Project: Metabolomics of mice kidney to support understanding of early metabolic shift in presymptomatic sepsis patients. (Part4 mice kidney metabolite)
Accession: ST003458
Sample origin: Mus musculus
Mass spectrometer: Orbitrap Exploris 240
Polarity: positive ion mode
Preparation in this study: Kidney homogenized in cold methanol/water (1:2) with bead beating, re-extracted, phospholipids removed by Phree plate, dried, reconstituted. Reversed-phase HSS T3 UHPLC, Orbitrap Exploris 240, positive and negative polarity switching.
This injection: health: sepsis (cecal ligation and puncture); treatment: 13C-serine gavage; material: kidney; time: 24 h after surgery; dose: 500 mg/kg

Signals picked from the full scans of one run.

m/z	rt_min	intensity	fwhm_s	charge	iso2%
190.107	1.31	5.2e5	5	-	-
189.016	1.31	2.8e5	2	-	-
233.063	1.31	2.3e5	4	-	-
244.079	1.33	1.1e6	3	-	-
315.168	1.33	9.7e5	3	-	-
150.076	1.33	8.5e5	4	-	-
166.053	1.33	7.5e5	3	-	-
241.130	1.33	5.2e5	3	-	-
133.050	1.33	4.8e5	4	-	-
260.053	1.33	4.3e5	2	-	-
194.102	1.33	4.1e5	3	-	-
250.985	1.33	3.3e5	3	-	-
176.092	1.33	3.1e5	4	-	-
132.066	1.33	2.9e5	4	-	-
259.086	1.33	2.5e5	3	-	-
120.068	1.33	2.1e5	3	-	-
73.028	1.33	1.8e5	3	-	-
204.087	1.34	1.3e6	3	1	-
139.015	1.34	1.0e6	3	-	-
86.096	1.34	9.6e5	3	-	-
218.113	1.34	8.9e5	3	-	-
624.067	1.34	6.8e5	2	-	-
224.993	1.34	6.7e5	3	-	-
147.076	1.34	6.4e5	2	-	-
186.076	1.34	6.3e5	3	-	-
199.086	1.34	5.1e5	3	-	-
222.097	1.34	4.0e5	3	-	-
220.071	1.34	3.9e5	3	-	-
666.933	1.34	3.7e5	3	-	-
438.038	1.34	2.7e5	3	-	-
184.073	1.34	2.3e5	3	-	-
138.055	1.34	2.3e5	3	-	-
262.104	1.34	2.2e5	5	-	-
126.055	1.34	2.0e5	3	-	-
159.076	1.34	1.9e5	4	-	-
144.065	1.34	1.7e5	4	-	-
236.045	1.34	1.6e5	3	-	-
426.985	1.35	1.0e6	3	-	-
852.963	1.35	8.5e5	2	-	-
177.087	1.35	7.0e5	3	-	-
